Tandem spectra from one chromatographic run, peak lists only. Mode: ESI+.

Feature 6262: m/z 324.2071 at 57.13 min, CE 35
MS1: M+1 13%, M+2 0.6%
|MZ|I|
|:---|:---|
|268.1283|100|
|269.2306|45|
|307.2300|9|

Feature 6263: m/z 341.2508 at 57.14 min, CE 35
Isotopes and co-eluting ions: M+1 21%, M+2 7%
|MZ|I|
|:---|:---|
|325.3888|100|
|302.0915|9|

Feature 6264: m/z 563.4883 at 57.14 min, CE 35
|MZ|I|
|:---|:---|
|545.1259|100|
|313.0537|37|
|536.1362|23|
|174.8828|21|
|428.8353|20|
|516.7296|20|
|472.5115|17|
|554.3922|17|
|521.9342|15|
|233.1927|14|

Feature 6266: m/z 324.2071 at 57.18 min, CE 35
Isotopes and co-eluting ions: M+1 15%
|MZ|I|
|:---|:---|
|268.1276|100|

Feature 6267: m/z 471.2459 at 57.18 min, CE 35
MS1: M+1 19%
|MZ|I|
|:---|:---|
|452.9395|100|
|430.1526|83|
|218.0066|75|
|315.0400|21|
|383.2634|20|
|176.8476|19|
|427.2398|19|
|279.3074|18|
|384.2842|17|
|391.3771|17|

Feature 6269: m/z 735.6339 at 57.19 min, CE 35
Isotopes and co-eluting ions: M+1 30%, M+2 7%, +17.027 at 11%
|MZ|I|
|:---|:---|
|699.1577|100|
|694.5562|65|
|662.9591|58|
|368.9786|49|
|691.8537|23|

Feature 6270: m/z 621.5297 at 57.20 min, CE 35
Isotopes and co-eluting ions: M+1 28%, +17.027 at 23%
|MZ|I|
|:---|:---|
|603.2942|100|
|313.2512|65|
|612.2747|62|
|525.3254|48|
|611.6355|43|
|580.4894|38|
|504.2098|38|
|584.9830|35|
|591.9050|33|
|478.4256|30|

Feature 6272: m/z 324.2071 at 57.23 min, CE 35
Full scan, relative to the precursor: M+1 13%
|MZ|I|
|:---|:---|
|268.1292|100|

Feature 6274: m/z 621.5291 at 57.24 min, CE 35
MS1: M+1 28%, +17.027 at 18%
|MZ|I|
|:---|:---|
|550.3524|100|
|604.4672|85|
|389.0812|79|
|599.5101|71|
|313.2339|67|
|603.3451|67|
|585.4660|57|
|492.3792|47|
|577.6268|36|
|592.4001|34|

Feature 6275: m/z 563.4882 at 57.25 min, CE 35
|MZ|I|
|:---|:---|
|313.1093|100|
|545.4862|71|
|517.2432|65|
|418.1623|22|
|446.4957|19|
|281.3093|19|
|235.0929|19|
|269.2343|18|
|550.9997|18|
|197.1968|18|

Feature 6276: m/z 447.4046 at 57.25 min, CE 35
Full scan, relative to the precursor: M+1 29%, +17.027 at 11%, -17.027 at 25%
|MZ|I|
|:---|:---|
|429.4305|100|
|313.2737|35|
|373.7534|24|
|441.3279|21|
|430.5081|18|
|331.3203|16|
|312.2083|16|
|401.3124|13|
|347.2458|13|
|416.3892|12|

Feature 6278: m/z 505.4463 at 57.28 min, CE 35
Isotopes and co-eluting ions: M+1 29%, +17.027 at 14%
|MZ|I|
|:---|:---|
|488.2199|100|
|483.8959|97|
|313.1954|86|
|495.9917|76|
|487.4186|70|
|331.1721|50|
|463.9636|50|
|458.9377|43|
|255.0408|38|
|489.9293|36|

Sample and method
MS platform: LTQ-FT (Thermo Fisher Scientific)
Sample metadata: a blank or control run
Study: LC-MS analysis of parsley
